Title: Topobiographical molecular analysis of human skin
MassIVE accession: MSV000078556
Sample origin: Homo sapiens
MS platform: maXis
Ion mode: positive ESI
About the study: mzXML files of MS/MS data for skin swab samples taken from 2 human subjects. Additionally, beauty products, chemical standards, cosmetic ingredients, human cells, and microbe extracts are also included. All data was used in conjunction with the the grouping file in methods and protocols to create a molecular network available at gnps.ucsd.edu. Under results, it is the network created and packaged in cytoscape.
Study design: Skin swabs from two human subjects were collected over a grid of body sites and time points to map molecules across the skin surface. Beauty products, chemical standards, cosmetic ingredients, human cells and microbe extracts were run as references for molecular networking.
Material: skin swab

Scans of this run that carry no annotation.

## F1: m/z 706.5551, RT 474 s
123.940  247, 131.070  236, 133.084  408, 159.141  247, 210.111  236, 275.192  215, 304.235  215, 339.106  204, 365.138  999, 366.143  590, 461.299  226, 485.242  408, 522.294  215, 565.495  258, 571.762  204, 585.444  301, 661.164  204, 680.862  226, 686.540  247, 702.568  365, 703.564  322, 704.574  311

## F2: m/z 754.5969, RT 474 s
115.078  30, 115.111  63, 117.090  100, 157.123  27, 173.153  153, 174.157  30, 231.194  63, 255.159  28, 269.720  33, 289.241  31, 327.761  49, 427.302  38, 429.285  29, 743.569  38, 745.535  30, 746.044  24, 750.545  33, 751.574  999, 752.075  965, 752.203  46, 752.577  563, 753.079  177

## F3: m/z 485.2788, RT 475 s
191.180  375, 195.098  410, 209.118  464, 254.143  375, 255.054  392, 259.166  357, 337.107  285, 351.202  357, 353.254  339, 396.341  375, 405.356  268, 406.384  517, 441.949  428, 449.803  357, 462.110  357, 473.855  999, 474.352  303, 474.863  339, 475.333  464, 476.341  481, 482.371  606, 482.871  945

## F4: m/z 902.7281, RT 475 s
115.110  392, 116.115  83, 117.091  166, 133.084  169, 173.154  999, 174.159  130, 175.134  176, 189.146  104, 217.178  86, 231.195  799, 233.177  125, 273.204  80, 289.238  405, 290.238  112, 291.215  96, 347.279  278, 348.287  132, 349.261  135, 405.320  169, 885.639  91, 887.668  374, 888.668  246

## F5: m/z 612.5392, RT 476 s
107.966  108, 126.094  73, 137.136  73, 153.159  73, 162.104  73, 177.113  347, 226.257  69, 227.128  94, 265.168  191, 269.287  73, 301.277  69, 311.280  69, 313.316  163, 314.293  73, 317.176  83, 357.338  114, 358.332  80, 371.225  139, 391.315  76, 431.834  87, 595.479  999, 596.475  323

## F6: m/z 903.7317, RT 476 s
98.106  112, 115.110  148, 173.154  999, 174.155  124, 231.196  746, 232.201  132, 233.174  112, 289.243  261, 291.213  237, 347.282  273, 349.257  177, 405.323  116, 405.385  104, 502.355  96, 522.426  104, 523.384  177, 537.322  100, 839.940  96, 885.647  108, 887.664  549, 888.666  221, 889.659  100

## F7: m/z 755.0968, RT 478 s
115.111  89, 117.092  34, 118.091  39, 173.153  203, 174.156  23, 231.198  39, 233.175  28, 291.218  27, 356.783  27, 365.137  22, 371.247  22, 387.267  24, 743.057  24, 743.565  28, 746.034  23, 751.575  564, 752.077  999, 752.386  24, 752.576  477, 753.078  239, 753.576  81

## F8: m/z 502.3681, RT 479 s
115.113  66, 133.082  50, 150.026  57, 177.113  47, 195.120  183, 196.128  43, 211.250  57, 214.974  57, 215.146  62, 227.236  57, 249.104  62, 267.909  45, 269.721  52, 299.290  57, 365.134  57, 405.356  999, 406.363  316, 407.369  114, 422.383  74, 457.859  50

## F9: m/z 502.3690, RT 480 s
107.966  37, 177.112  27, 195.121  130, 196.136  21, 299.303  24, 405.357  999, 406.361  281, 407.365  55, 422.384  58, 423.389  21, 499.379  21, 502.363  40

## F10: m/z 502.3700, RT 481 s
133.084  29, 195.122  148, 299.296  22, 404.357  20, 405.358  999, 406.361  320, 407.363  51, 422.382  52, 423.386  35

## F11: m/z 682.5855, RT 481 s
111.116  126, 123.118  126, 133.089  120, 162.996  120, 177.111  251, 178.112  115, 235.153  120, 267.181  131, 309.186  213, 327.206  175, 337.103  328, 338.108  153, 339.332  115, 355.916  126, 365.137  415, 366.143  147, 523.258  158, 529.266  142, 530.279  153, 665.521  999, 666.524  753, 667.526  158

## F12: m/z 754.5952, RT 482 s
115.110  101, 117.092  75, 173.154  155, 175.134  27, 231.195  85, 233.172  26, 241.196  20, 269.717  32, 298.743  23, 311.219  22, 347.279  26, 529.284  30, 743.059  45, 743.561  44, 751.574  977, 752.075  999, 752.577  470, 753.080  182

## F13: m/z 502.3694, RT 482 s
97.103  34, 115.108  34, 141.118  32, 164.108  38, 169.189  34, 177.113  46, 195.123  56, 211.256  34, 231.197  34, 236.817  32, 244.161  34, 252.185  32, 290.251  44, 299.289  39, 333.139  36, 348.276  38, 405.356  999, 406.362  190, 407.363  121, 417.849  36, 422.386  38, 439.320  32

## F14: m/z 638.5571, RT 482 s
133.083  63, 177.113  66, 178.115  66, 184.920  66, 221.139  164, 265.160  63, 290.224  72, 302.203  82, 339.321  129, 340.331  76, 353.213  72, 371.226  120, 383.349  120, 384.357  101, 417.812  98, 515.384  72, 559.418  117, 561.243  66, 621.497  999, 622.498  451, 623.507  113, 631.431  69

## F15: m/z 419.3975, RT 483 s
107.070  195, 107.970  126, 113.131  121, 127.150  207, 133.085  786, 134.088  218, 135.111  115, 151.095  298, 153.164  109, 178.116  201, 195.123  999, 225.256  109, 251.031  115, 265.964  115, 313.313  207, 314.315  166, 329.805  166, 353.307  138, 375.343  224, 377.362  132, 405.368  149, 406.836  109

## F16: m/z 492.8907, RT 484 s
115.112  516, 117.090  126, 173.154  939, 175.133  138, 185.134  117, 214.156  260, 231.197  254, 233.175  188, 243.178  238, 269.720  262, 272.197  290, 289.239  152, 301.216  202, 347.281  101, 481.871  999, 482.374  553, 482.875  210, 484.350  876, 484.852  649, 485.354  174, 490.387  424, 490.887  134

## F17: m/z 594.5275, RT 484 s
97.099  62, 115.074  58, 133.086  206, 177.113  161, 221.140  105, 222.140  53, 227.227  50, 265.161  144, 285.212  53, 322.149  53, 327.203  290, 366.127  58, 383.354  77, 384.359  81, 471.371  74, 489.406  55, 511.073  53, 515.401  55, 577.470  999, 578.476  271, 579.488  67, 584.886  53

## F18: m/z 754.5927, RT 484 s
115.111  78, 117.090  84, 173.154  218, 175.133  33, 231.196  34, 233.175  51, 289.240  21, 301.215  22, 311.219  24, 371.240  25, 485.340  20, 743.057  22, 743.565  45, 744.064  56, 745.547  32, 751.574  985, 752.075  999, 752.576  473, 753.077  236

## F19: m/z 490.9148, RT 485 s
115.112  238, 117.091  77, 173.154  521, 174.156  124, 185.134  87, 214.156  195, 231.196  207, 233.174  89, 241.199  84, 243.175  174, 269.719  161, 272.197  115, 298.741  168, 299.740  62, 301.217  135, 347.280  66, 481.872  999, 482.374  481, 482.873  207, 484.350  833, 484.850  325, 485.352  130

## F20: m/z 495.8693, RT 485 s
115.111  218, 117.091  93, 173.154  335, 174.157  88, 185.132  105, 214.155  280, 231.195  202, 243.175  302, 272.198  256, 272.699  74, 289.238  94, 301.218  122, 302.214  95, 429.282  80, 484.349  681, 484.851  678, 485.352  307, 485.848  112, 492.863  999, 493.365  831, 493.865  276, 494.368  125

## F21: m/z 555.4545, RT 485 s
103.087  345, 148.108  418, 163.083  345, 177.113  400, 223.249  382, 271.147  400, 291.196  382, 299.065  400, 303.136  345, 337.099  363, 471.367  690, 472.372  945, 473.368  999, 476.382  345, 535.446  545, 537.709  345, 552.334  436, 552.464  309

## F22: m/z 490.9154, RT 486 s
115.111  308, 117.091  119, 173.153  483, 175.133  85, 185.135  79, 214.155  142, 231.196  294, 233.174  106, 241.200  82, 243.176  212, 269.719  236, 272.198  142, 289.240  77, 298.740  141, 301.219  105, 327.761  82, 481.871  999, 482.372  612, 482.874  168, 484.349  631, 484.851  368, 485.349  143

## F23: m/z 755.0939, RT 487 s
115.112  117, 117.091  74, 173.154  174, 174.155  26, 175.131  40, 231.194  71, 232.201  30, 233.173  42, 289.240  32, 371.241  21, 429.281  46, 743.054  68, 743.556  34, 744.061  29, 745.539  41, 746.534  23, 751.572  695, 752.074  999, 752.577  470, 753.076  237, 753.519  22, 753.573  72

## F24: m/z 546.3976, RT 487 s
89.060  42, 94.967  44, 120.088  46, 133.085  69, 143.018  42, 171.100  46, 177.126  53, 233.175  49, 239.150  75, 266.914  42, 299.299  44, 305.168  46, 339.328  62, 449.381  999, 450.384  349, 466.408  455, 467.414  243, 468.422  66, 503.264  42, 533.445  84, 543.419  86, 544.423  88

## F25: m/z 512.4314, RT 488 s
115.108  758, 135.108  965, 143.044  827, 193.112  930, 231.188  999, 237.215  792, 243.177  655, 260.133  655, 273.785  792, 302.226  689, 327.207  724, 376.223  861, 460.905  896, 503.309  655, 510.399  448

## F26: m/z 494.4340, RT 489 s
115.112  440, 117.095  350, 173.153  999, 174.154  216, 175.135  186, 185.131  522, 186.134  179, 214.155  663, 231.195  410, 233.175  283, 239.154  246, 243.182  306, 255.266  201, 267.145  186, 289.239  186, 301.720  350, 347.271  186, 387.264  313, 429.284  201, 430.279  216, 449.383  336, 450.385  231

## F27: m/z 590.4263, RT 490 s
117.090  52, 133.084  101, 209.011  57, 250.165  52, 283.173  146, 337.106  36, 365.128  94, 386.137  49, 493.413  697, 494.417  289, 495.370  49, 495.410  101, 510.438  999, 511.440  380, 512.607  49, 514.612  52, 515.392  36, 535.388  57, 550.901  57, 577.477  83, 587.408  73, 588.443  101

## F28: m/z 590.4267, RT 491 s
124.988  57, 132.933  32, 133.087  77, 141.117  33, 161.113  36, 192.946  32, 211.242  35, 221.142  36, 251.128  35, 283.172  66, 299.291  47, 365.130  55, 428.765  54, 493.410  538, 494.412  249, 495.423  47, 504.148  33, 510.436  999, 511.439  229, 512.443  50, 515.393  80, 577.473  76

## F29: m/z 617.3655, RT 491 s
125.933  333, 142.938  315, 151.035  368, 175.134  368, 199.097  280, 203.112  438, 221.074  491, 239.117  351, 239.191  455, 327.200  368, 337.105  298, 365.898  333, 414.777  351, 425.782  368, 448.884  403, 469.348  333, 497.380  911, 513.375  403, 537.384  841, 538.465  999, 557.269  368, 572.420  841

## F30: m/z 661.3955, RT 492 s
131.008  419, 133.086  645, 142.937  999, 143.073  387, 215.091  370, 239.086  403, 243.152  370, 265.100  612, 309.131  451, 315.238  403, 351.250  419, 365.138  419, 377.226  370, 378.303  387, 481.804  370, 541.403  951, 542.418  596, 582.492  500, 597.410  387, 653.955  773, 654.433  387, 659.488  999
